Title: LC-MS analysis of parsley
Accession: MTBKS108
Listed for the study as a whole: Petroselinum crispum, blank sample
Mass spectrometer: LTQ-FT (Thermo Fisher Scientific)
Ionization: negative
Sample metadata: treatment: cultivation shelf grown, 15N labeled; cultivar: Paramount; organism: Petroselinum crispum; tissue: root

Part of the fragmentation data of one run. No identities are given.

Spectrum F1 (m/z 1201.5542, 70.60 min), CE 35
626.478 517
754.251 126
798.686 999
870.630 477
1140.070 604
1170.958 155
1183.076 497

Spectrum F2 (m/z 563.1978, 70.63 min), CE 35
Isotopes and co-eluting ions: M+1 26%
269.159 999
373.276 56
391.186 95
401.285 81
431.139 256
441.362 74
443.265 71
467.260 108
475.345 73
485.329 405
501.293 212
519.273 622
529.307 74
545.278 963

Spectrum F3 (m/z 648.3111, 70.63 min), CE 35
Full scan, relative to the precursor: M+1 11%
212.229 34
256.114 210
273.133 31
274.192 999
275.220 109
308.160 89
372.429 42
373.427 270
602.151 69
630.112 38

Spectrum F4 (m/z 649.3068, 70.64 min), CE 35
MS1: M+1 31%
257.108 194
258.113 94
274.187 54
275.067 999
276.200 410
277.117 186
349.018 52
373.172 83
374.275 86
375.397 237
487.188 51
513.495 115
605.380 72
633.438 82

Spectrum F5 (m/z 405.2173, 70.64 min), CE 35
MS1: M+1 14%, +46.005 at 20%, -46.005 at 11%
154.992 31
205.224 41
257.226 31
277.227 57
343.268 40
359.278 54
361.297 999

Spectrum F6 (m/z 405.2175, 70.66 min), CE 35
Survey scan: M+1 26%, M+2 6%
205.123 31
231.248 31
257.225 39
275.147 44
277.299 56
341.353 30
343.287 43
359.275 80
361.344 999

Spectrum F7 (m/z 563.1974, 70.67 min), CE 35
269.125 999
357.281 63
391.314 99
431.267 254
441.349 77
443.280 82
475.434 55
485.353 273
501.454 60
518.773 48
519.395 282
527.328 42
529.289 51
545.233 757

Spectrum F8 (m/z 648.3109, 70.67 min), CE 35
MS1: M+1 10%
212.005 56
256.141 137
274.100 999
275.227 108
308.317 56
373.349 186
602.278 37
604.116 31

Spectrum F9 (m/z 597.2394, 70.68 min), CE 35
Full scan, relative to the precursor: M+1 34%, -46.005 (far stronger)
519.230 150
521.251 47
553.273 999
579.218 35

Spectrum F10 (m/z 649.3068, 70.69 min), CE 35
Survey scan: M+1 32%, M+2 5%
257.102 207
258.155 71
275.070 999
276.056 274
277.176 85
305.262 39
309.044 34
311.262 45
373.332 71
374.305 114
375.366 103
513.212 49
531.282 35
605.294 45

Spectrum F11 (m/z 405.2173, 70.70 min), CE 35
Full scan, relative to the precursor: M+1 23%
205.220 38
231.277 33
257.240 37
275.305 43
343.314 37
359.257 61
361.274 999

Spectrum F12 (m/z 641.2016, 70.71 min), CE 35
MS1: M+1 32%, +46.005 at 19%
313.156 65
503.225 999
545.482 35
597.157 35
623.381 49

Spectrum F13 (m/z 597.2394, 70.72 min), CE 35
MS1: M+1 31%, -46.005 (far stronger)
519.271 144
521.285 73
553.292 999

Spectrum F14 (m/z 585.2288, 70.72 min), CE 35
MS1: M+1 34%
497.398 454
541.312 999

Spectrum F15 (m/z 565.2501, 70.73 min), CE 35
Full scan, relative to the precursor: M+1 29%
269.144 97
271.114 270
305.159 193
323.212 356
357.141 174
429.223 116
443.248 102
447.146 116
469.424 648
487.293 216
513.304 199
521.367 567
531.469 283
547.372 999

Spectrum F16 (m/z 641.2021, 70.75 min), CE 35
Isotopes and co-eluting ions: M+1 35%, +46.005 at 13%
313.271 68
503.275 999
504.958 35

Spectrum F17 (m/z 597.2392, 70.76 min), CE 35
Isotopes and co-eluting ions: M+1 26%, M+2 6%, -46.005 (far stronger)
519.444 130
521.359 112
552.696 82
553.329 999

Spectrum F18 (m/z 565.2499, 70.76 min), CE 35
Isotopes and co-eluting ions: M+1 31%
235.035 153
269.105 171
271.205 157
305.157 340
323.239 317
403.236 167
443.365 210
469.445 712
487.417 293
513.268 274
521.291 619
531.240 482
545.410 205
547.311 999

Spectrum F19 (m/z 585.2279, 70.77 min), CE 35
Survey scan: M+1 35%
361.369 34
496.531 38
497.397 362
540.309 47
541.314 999

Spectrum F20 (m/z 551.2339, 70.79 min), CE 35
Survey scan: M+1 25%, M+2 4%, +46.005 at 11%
257.165 578
275.126 70
291.174 501
309.102 999
343.203 71
371.366 208
385.276 98
429.320 73
455.395 124
473.430 116
499.295 478
507.372 142
517.390 391
533.395 266

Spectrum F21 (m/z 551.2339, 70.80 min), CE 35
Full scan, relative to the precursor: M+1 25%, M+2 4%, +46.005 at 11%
221.885 265
257.101 377
257.991 362
291.174 512
292.154 542
309.069 999
310.187 630
456.351 581
474.284 202
499.600 200
500.350 519
508.333 244
518.404 556
534.290 370

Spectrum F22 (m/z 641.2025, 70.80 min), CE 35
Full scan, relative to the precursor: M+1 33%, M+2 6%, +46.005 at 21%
313.203 79
503.304 999
504.949 35

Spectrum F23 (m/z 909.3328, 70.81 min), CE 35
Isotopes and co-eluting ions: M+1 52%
713.423 999
767.352 90
861.471 80
891.250 42

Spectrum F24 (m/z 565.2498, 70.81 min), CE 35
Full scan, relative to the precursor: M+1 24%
269.173 82
271.165 91
305.208 96
323.169 121
341.227 36
443.366 58
447.274 55
469.297 214
487.365 50
513.389 275
519.253 51
521.147 217
531.320 186
547.217 999

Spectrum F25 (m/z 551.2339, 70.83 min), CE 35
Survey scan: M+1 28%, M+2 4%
180.969 53
257.102 540
273.078 56
291.092 592
309.113 999
343.242 66
371.331 185
403.376 63
455.334 261
473.295 122
499.251 579
507.288 154
517.278 411
533.228 230

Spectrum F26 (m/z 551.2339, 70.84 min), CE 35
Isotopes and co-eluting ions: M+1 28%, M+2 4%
221.932 530
257.111 405
291.141 963
292.043 319
309.257 692
310.204 697
372.306 530
456.023 999
499.339 869
500.447 641
516.307 383
517.583 468
518.357 976
534.339 703

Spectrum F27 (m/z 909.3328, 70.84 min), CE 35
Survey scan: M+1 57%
713.350 999
767.291 86
861.458 75
891.300 53

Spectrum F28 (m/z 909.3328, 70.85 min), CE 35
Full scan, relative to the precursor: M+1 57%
713.355 763
714.394 999
767.320 63
768.339 120
861.447 68
862.425 77
891.338 47
892.403 63

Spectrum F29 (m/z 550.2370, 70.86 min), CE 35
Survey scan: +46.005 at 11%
256.188 153
290.142 265
308.069 268
370.140 248
371.176 532
421.148 105
440.404 114
454.430 999
498.202 300
505.654 183
506.268 109
514.183 553
516.399 517
532.162 365

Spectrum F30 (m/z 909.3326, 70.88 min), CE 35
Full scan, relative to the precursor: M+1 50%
713.361 999
767.377 83
861.523 67
891.180 41

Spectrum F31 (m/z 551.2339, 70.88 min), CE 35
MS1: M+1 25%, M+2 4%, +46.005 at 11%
221.776 307
257.144 300
291.038 529
309.106 939
310.149 538
456.261 861
474.357 238
500.254 927
508.303 690
516.316 231
517.545 311
518.347 999
533.616 335
534.414 517

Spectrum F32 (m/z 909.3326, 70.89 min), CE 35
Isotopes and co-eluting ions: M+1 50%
713.367 736
714.361 999
767.431 59
768.363 99
861.503 53
862.499 77
892.238 40

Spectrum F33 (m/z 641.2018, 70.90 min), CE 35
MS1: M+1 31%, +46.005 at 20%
313.177 59
314.283 33
503.223 267
504.362 999
522.202 40

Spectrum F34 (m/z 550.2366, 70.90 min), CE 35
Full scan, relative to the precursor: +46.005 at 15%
219.974 748
256.151 263
290.133 348
308.138 386
384.377 209
454.283 995
472.459 361
487.424 439
498.364 518
506.410 778
514.103 943
516.288 999
532.431 398
533.096 198

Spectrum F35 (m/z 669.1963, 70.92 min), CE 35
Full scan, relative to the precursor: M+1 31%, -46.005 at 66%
253.199 102
367.209 148
375.154 130
481.348 116
549.258 157
567.273 150
575.364 124
591.831 104
604.746 133
606.631 135
623.226 999
625.288 154
637.382 98
651.013 326

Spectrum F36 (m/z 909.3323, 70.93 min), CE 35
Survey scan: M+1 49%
713.361 999
714.365 709
767.370 68
768.391 46
861.326 59
862.427 50
891.267 35
892.255 47

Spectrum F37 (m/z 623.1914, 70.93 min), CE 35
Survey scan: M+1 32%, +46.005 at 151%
339.217 153
365.125 999
383.017 105
459.291 69
503.233 928

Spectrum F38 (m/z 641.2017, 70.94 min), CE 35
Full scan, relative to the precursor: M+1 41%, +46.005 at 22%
313.154 33
314.357 32
503.261 534
504.237 999
506.070 48
521.214 35
522.188 90
624.231 66

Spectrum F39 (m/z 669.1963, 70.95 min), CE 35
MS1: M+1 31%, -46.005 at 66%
326.348 326
447.123 698
506.235 413
509.454 270
570.592 446
574.466 645
614.688 300
623.717 942
624.570 764
626.423 551
627.487 405
634.095 999
651.197 590
651.987 683

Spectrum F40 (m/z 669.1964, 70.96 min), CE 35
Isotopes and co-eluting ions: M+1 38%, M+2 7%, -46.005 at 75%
297.051 165
310.984 156
393.404 165
517.189 252
531.338 155
545.194 220
579.258 633
585.918 279
610.169 303
611.174 188
623.471 999
625.320 384
632.495 150
651.239 586

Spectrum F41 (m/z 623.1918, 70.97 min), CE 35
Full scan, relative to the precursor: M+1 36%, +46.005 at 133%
339.200 132
365.158 999
383.109 117
459.307 81
503.145 943

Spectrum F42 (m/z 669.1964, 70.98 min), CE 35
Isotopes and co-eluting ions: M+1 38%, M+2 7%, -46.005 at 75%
411.286 568
462.472 295
479.465 833
504.355 287
505.138 645
508.713 525
567.779 541
572.776 327
579.460 395
580.471 328
624.027 999
627.468 340
635.210 381
651.752 553

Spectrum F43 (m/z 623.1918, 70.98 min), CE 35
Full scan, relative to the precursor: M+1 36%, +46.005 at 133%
339.138 113
365.154 839
366.238 165
383.067 105
459.263 63
503.145 999
504.236 287

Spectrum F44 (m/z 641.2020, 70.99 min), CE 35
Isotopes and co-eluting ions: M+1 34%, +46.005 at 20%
314.212 33
503.307 355
504.314 999
522.111 82
545.640 40
624.209 116

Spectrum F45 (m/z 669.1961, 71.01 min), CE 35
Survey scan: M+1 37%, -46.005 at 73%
363.274 114
411.684 64
424.165 67
427.397 69
478.528 64
482.424 65
531.254 69
573.442 208
588.249 74
622.801 231
623.427 999
633.539 85
638.873 334
651.231 69

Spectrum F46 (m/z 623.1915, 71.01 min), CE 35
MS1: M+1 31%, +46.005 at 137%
339.192 137
365.146 959
383.072 117
459.330 68
503.159 999

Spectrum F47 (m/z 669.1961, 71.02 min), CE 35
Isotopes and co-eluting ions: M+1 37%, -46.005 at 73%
341.065 134
359.365 100
421.763 108
475.443 187
533.339 154
540.818 189
550.150 100
607.233 90
612.211 128
624.191 999
635.573 226
647.913 189
651.541 215
652.327 156

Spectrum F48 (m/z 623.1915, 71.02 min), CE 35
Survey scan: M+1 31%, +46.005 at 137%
339.142 109
340.140 34
365.169 919
366.149 204
383.115 108
459.241 56
503.159 999
504.158 272

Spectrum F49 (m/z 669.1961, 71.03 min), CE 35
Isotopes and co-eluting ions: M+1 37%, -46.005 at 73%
292.753 209
381.326 157
457.129 248
507.302 145
541.449 176
574.621 279
583.299 289
587.339 300
609.405 167
611.634 216
625.044 999
627.265 378
637.216 187
653.068 431

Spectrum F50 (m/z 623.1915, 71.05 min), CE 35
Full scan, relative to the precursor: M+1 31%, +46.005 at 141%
339.159 118
365.168 896
366.223 186
383.085 117
459.217 75
503.159 999
504.173 254

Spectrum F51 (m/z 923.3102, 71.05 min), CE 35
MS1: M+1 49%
533.422 49
549.296 61
567.248 130
681.310 60
725.233 44
727.256 586
729.386 254
747.211 440
781.178 224
799.177 46
875.421 421
878.554 60
887.413 78
905.280 999

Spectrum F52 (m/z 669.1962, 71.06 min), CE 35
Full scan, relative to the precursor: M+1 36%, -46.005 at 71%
275.028 720
424.304 240
491.278 276
533.503 538
573.232 278
575.391 917
606.051 674
608.954 260
617.485 247
625.101 999
627.487 631
629.036 235
652.167 667
653.324 637

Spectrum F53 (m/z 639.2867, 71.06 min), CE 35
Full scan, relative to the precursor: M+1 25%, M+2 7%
309.171 51
327.133 56
345.177 240
363.255 74
370.981 77
379.107 404
397.261 999
519.092 51
531.395 55
543.295 82
561.628 88
593.747 59
595.288 149
621.385 106

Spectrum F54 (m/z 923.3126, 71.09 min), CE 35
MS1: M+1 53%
501.306 77
519.350 103
549.398 62
551.383 49
567.364 95
681.435 47
726.720 59
727.355 460
729.391 179
747.278 365
781.231 136
875.252 604
887.412 99
905.312 999

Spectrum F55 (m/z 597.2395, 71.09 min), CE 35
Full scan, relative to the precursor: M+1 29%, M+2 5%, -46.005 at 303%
262.992 53
417.311 59
443.442 61
457.517 60
469.232 75
487.285 698
501.218 374
519.333 530
521.198 791
535.276 48
545.362 266
553.283 999
563.444 60
579.328 403

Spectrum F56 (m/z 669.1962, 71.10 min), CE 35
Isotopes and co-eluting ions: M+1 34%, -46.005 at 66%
310.245 316
312.922 380
444.852 186
456.950 206
459.256 457
532.953 295
541.405 238
569.077 268
579.457 193
587.006 267
607.205 483
608.098 301
625.097 999
652.878 405

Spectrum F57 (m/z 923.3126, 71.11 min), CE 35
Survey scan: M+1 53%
551.358 82
567.344 149
727.531 370
728.419 316
729.645 125
730.487 122
747.245 263
748.285 164
781.324 169
782.344 128
875.353 269
876.361 469
905.374 616
906.348 999

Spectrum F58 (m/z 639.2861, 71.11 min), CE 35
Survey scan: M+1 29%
217.113 121
327.140 118
345.153 138
363.143 91
373.014 43
379.313 340
397.125 999
415.415 51
431.075 162
455.410 53
543.284 43
595.370 171
605.449 53
621.127 161

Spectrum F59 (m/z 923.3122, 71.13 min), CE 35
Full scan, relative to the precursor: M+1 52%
519.201 61
549.221 41
551.183 100
567.191 151
711.266 38
727.374 500
729.345 202
747.335 450
781.378 173
875.339 591
887.243 84
905.423 999

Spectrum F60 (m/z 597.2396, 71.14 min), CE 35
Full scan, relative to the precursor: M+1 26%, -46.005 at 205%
417.321 78
443.484 112
457.139 65
469.386 67
487.310 799
501.233 383
519.285 464
520.409 118
521.400 783
545.412 243
553.123 999
563.408 58
578.796 154
579.435 372

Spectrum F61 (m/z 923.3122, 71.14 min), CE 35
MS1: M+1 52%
567.417 115
727.315 437
728.253 514
729.412 90
730.289 94
747.286 343
748.356 319
781.327 134
782.404 159
875.319 337
876.444 478
888.331 76
905.353 560
906.280 999

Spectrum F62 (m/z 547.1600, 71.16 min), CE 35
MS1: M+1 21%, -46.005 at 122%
353.212 150
394.852 143
409.254 91
459.176 435
468.707 127
475.181 347
482.935 88
487.029 124
501.247 153
503.235 999
511.223 106
518.027 323
519.483 123
529.260 382

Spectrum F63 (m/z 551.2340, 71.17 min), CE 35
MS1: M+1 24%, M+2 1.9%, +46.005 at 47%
219.910 102
257.157 578
291.163 532
309.244 999
343.142 122
371.382 115
420.989 105
429.268 117
454.493 100
455.252 339
499.358 444
507.252 242
517.331 435
533.450 464

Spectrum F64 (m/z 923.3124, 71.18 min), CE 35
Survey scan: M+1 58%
567.266 190
568.370 150
727.343 575
728.390 468
729.430 149
730.354 129
747.301 481
748.381 388
781.283 178
782.300 284
875.328 449
876.479 630
905.350 949
906.412 999

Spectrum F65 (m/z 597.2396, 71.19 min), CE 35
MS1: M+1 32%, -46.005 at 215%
417.343 111
457.323 74
469.202 72
487.201 561
501.379 396
518.720 84
519.333 476
521.346 547
544.341 72
545.332 324
552.777 147
553.434 999
563.336 98
579.225 534

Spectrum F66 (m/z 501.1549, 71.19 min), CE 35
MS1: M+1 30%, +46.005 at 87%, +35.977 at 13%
217.107 96
261.103 670
381.140 999

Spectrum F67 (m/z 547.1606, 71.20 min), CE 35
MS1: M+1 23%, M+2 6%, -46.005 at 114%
339.204 524
411.392 619
451.372 238
459.282 728
469.480 224
487.432 419
495.156 424
501.150 218
503.338 999
511.481 274
513.462 332
518.688 219
528.159 495
529.255 726

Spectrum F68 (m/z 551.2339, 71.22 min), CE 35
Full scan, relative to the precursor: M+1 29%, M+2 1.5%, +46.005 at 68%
173.038 86
257.153 482
275.248 186
291.103 617
309.148 999
317.213 87
343.348 179
455.284 140
473.557 92
499.404 240
507.422 258
516.668 107
517.366 471
533.345 293

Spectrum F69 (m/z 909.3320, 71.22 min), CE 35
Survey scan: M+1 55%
699.388 50
713.256 999
715.391 40
727.404 118
733.453 120
767.352 262
861.462 782
873.397 106
891.394 802

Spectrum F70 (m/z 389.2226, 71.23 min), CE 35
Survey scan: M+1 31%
223.132 999
345.339 56
371.337 66

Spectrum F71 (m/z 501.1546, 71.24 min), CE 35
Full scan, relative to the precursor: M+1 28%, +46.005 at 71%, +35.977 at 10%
217.075 91
261.011 672
381.180 999

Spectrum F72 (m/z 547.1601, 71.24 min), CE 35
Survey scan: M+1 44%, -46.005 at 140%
295.216 555
339.303 326
371.360 169
375.287 198
416.180 320
443.780 413
459.065 440
485.465 180
501.114 574
503.096 238
505.469 226
512.302 174
513.620 507
529.280 999

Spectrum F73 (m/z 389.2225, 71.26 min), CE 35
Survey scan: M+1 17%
222.269 45
223.090 999
345.347 54
371.241 70

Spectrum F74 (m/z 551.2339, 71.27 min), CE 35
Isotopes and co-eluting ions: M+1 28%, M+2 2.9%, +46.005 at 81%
181.048 83
257.037 329
275.041 153
291.039 762
309.184 999
385.212 96
455.366 222
489.410 62
499.328 152
505.351 86
507.349 275
517.367 161
519.346 91
533.297 67

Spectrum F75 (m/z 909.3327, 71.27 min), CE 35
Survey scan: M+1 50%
699.329 84
712.341 97
713.357 477
715.403 41
727.397 119
733.455 109
767.352 288
861.383 796
873.497 96
891.371 999

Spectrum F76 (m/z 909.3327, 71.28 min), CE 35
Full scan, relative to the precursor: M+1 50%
699.500 120
712.262 162
713.339 579
714.390 433
727.381 130
728.464 102
733.357 159
734.267 142
767.378 253
768.412 229
861.406 937
862.422 866
891.385 999
892.476 883

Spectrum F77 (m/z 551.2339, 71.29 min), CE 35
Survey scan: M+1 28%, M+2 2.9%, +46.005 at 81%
221.888 501
257.117 244
258.098 173
291.060 626
309.139 445
310.197 666
456.271 999
474.436 314
500.366 517
506.350 230
515.712 194
516.557 169
518.441 337
534.317 263

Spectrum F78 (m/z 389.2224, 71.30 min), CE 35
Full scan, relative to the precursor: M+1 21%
222.219 40
223.111 999
345.289 47
371.379 33

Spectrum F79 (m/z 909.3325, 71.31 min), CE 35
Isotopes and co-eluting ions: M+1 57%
699.439 72
712.268 130
713.330 442
715.432 43
727.515 123
733.459 144
767.446 296
861.382 999
873.473 101
890.824 56
891.475 946

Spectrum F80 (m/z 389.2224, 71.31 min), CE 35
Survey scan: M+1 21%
223.062 999
224.074 712
259.231 42
345.299 89
346.259 114
371.327 66
372.403 74

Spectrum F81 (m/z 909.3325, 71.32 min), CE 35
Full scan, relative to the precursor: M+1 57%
712.381 150
713.388 513
714.401 337
727.402 165
733.391 229
734.363 166
767.357 368
768.466 259
861.391 770
862.429 941
873.553 122
874.417 122
891.390 999
892.413 983

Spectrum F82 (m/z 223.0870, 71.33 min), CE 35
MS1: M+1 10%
150.989 606
153.094 39
163.031 339
179.130 32
205.040 999

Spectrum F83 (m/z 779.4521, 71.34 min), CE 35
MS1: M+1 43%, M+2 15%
333.277 148
359.261 213
369.241 172
446.195 196
480.026 197
527.346 277
577.277 272
649.537 529
700.090 162
717.527 451
719.849 200
733.833 404
735.555 999
762.937 152

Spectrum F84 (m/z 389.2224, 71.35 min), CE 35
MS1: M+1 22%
223.076 999
224.164 774
259.147 49
260.269 40
317.281 52
329.350 32
345.289 101
346.418 178
371.332 67
372.350 68

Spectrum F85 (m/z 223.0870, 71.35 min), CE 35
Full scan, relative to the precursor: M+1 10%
151.005 599
153.049 35
163.100 336
205.039 999

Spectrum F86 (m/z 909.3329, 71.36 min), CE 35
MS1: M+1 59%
699.486 127
712.373 151
713.380 537
714.360 305
727.443 129
728.463 91
733.338 227
734.401 110
767.431 269
768.426 251
861.441 842
862.438 883
891.404 999
892.517 804

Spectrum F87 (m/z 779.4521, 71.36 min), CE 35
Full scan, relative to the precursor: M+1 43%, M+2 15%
327.269 282
450.318 999
537.307 547
585.781 795
589.279 217
601.313 734
646.440 461
650.144 872
670.052 219
733.953 863
750.572 427
762.528 217
763.402 282
766.242 282

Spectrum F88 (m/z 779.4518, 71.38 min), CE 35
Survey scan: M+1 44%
307.905 242
341.388 129
405.384 115
499.597 264
537.280 86
595.693 108
626.150 460
641.208 252
717.167 520
732.860 999
735.309 574
752.149 314
761.246 96
764.488 143

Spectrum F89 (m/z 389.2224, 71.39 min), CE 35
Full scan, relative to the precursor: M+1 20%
223.095 999
224.166 714
260.272 34
317.368 32
329.216 34
345.271 94
346.328 161
371.315 47
372.407 93

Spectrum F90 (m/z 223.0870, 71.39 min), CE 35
151.018 552
153.055 36
162.995 324
205.080 999

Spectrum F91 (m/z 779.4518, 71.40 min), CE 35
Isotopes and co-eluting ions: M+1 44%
344.318 579
390.437 369
398.278 943
504.725 598
532.096 264
606.655 613
613.502 486
624.488 368
708.362 568
709.436 343
718.781 692
735.706 635
736.439 866
762.228 999
